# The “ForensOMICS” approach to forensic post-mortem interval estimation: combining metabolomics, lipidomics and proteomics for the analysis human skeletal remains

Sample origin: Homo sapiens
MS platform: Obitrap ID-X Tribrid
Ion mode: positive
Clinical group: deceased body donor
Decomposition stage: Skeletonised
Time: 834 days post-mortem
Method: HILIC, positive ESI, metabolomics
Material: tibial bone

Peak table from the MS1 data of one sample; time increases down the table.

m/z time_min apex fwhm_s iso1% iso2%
689.9912 3.95 3.7e5 6 - -
103.1054 4.02 5.5e5 4 - -
102.1021 4.04 9.3e6 6 1 -
130.0857 4.04 2.7e6 6 8 -
160.1122 4.04 4.5e5 7 - -
130.1585 4.06 8.5e5 4 - -
101.0593 4.06 5.9e5 3 - -
203.1383 4.06 3.6e5 9 11 -
160.1075 4.10 7.2e7 5 6 -
101.0593 4.10 1.0e6 3 6 -
161.1044 4.10 6.9e5 5 7 -
128.0813 4.10 3.8e5 4 - -
114.0545 4.11 6.5e5 5 6 -
270.1438 4.16 1.3e6 5 12 -
292.1264 4.16 4.0e5 7 15 -
140.0813 4.20 3.5e6 5 7 -
160.1326 4.20 6.5e5 5 - -
201.1226 4.20 5.6e5 5 8 -
133.0312 4.20 3.7e5 4 - -
196.0686 4.24 1.3e6 8 7 -
637.4662 4.24 1.1e6 36 - -
748.0328 4.24 6.8e5 10 - -
593.9417 4.24 6.7e5 15 - -
601.4374 4.24 5.8e5 19 - -
645.9652 4.24 5.4e5 7 16 -
549.9158 4.24 4.6e5 12 - -
579.4243 4.28 4.8e5 36 23 -
124.0864 4.28 4.1e5 5 - -
128.1065 4.33 5.6e5 5 8 -
254.1377 4.34 6.9e5 5 16 -
312.1406 4.34 6.7e5 5 13 -
272.1482 4.34 3.8e5 5 15 -
118.1221 4.37 1.0e6 5 7 -
222.0841 4.44 1.0e6 5 8 -
200.1023 4.47 4.7e5 7 11 -
183.0757 4.47 3.8e5 7 11 -
146.0918 4.51 8.4e6 4 5 -
681.9939 4.51 8.6e5 15 - -
342.2127 4.51 7.8e5 3 16 -
254.1126 4.51 6.8e5 5 13 -
271.1391 4.51 6.7e5 5 17 -
293.1210 4.51 5.0e5 6 15 -
601.9393 4.51 4.3e5 15 20 -
681.4921 4.58 1.1e6 21 35 -
704.0071 4.58 9.7e5 8 - -
659.9811 4.58 8.9e5 15 - -
726.0201 4.58 8.4e5 16 45 -
667.4768 4.58 6.5e5 8 - -
733.5159 4.58 5.3e5 8 - -
126.0545 4.58 5.0e5 21 10 -
535.3985 4.58 4.7e5 13 - -
623.9522 4.58 4.6e5 24 45 -
513.3854 4.58 4.0e5 9 - -
813.5704 4.58 4.0e5 7 46 -
579.9262 4.58 3.9e5 8 - -
527.9028 4.58 3.8e5 16 - -
616.4564 4.58 3.6e5 15 - -
144.1126 4.60 5.7e5 5 - -
112.0864 4.66 1.3e6 2 - -
127.0973 4.67 4.0e6 5 5 -
170.1281 4.67 4.2e5 5 7 -
238.0789 4.70 1.4e6 5 9 -
216.0971 4.71 5.4e5 5 - -
355.1603 4.71 4.8e5 6 15 -
199.0706 4.71 4.7e5 5 10 -
293.1209 4.76 8.8e5 7 12 -
126.0544 4.76 4.2e5 3 - -
254.1125 4.77 5.9e5 7 11 -
112.0864 4.78 6.8e6 2 - -
130.0970 4.80 3.9e5 6 - -
112.0864 4.81 9.1e6 4 - -
129.0845 4.82 4.6e5 2 7 -
136.0612 4.83 1.4e6 5 6 7
126.0544 4.83 4.0e5 5 - -
128.0813 4.87 1.7e7 5 6 -
329.1807 4.87 1.6e6 6 16 -
126.0544 4.89 5.6e5 14 - -
292.1744 4.90 9.7e5 6 10 -
129.0846 4.90 7.0e5 3 - -
158.1533 4.90 6.8e5 6 9 -
267.1054 4.92 4.2e5 6 7 -
171.1234 4.94 5.0e5 6 7 -
184.0631 4.97 7.0e6 5 5 5
206.0450 4.97 5.9e5 6 7 5
505.3884 5.02 4.2e5 75 - -
143.1173 5.02 3.9e5 5 - -
492.2438 5.07 2.3e6 6 23 4
557.4113 5.07 5.0e5 28 - -
137.0451 5.12 1.1e6 4 6 -
114.0657 5.23 2.9e6 8 4 -
235.2008 5.23 6.5e5 7 13 -
667.9785 5.23 4.2e5 69 - -
271.1392 5.23 4.1e5 6 11 -
160.1327 5.27 8.0e5 7 7 -
104.1065 5.47 2.5e7 6 0 -
105.1098 5.47 1.4e6 7 3 -
104.1065 5.54 7.9e6 3 - -
126.0544 5.66 5.3e5 38 - -
145.0966 5.66 3.8e5 36 12 -
156.0762 5.70 5.7e5 6 8 -
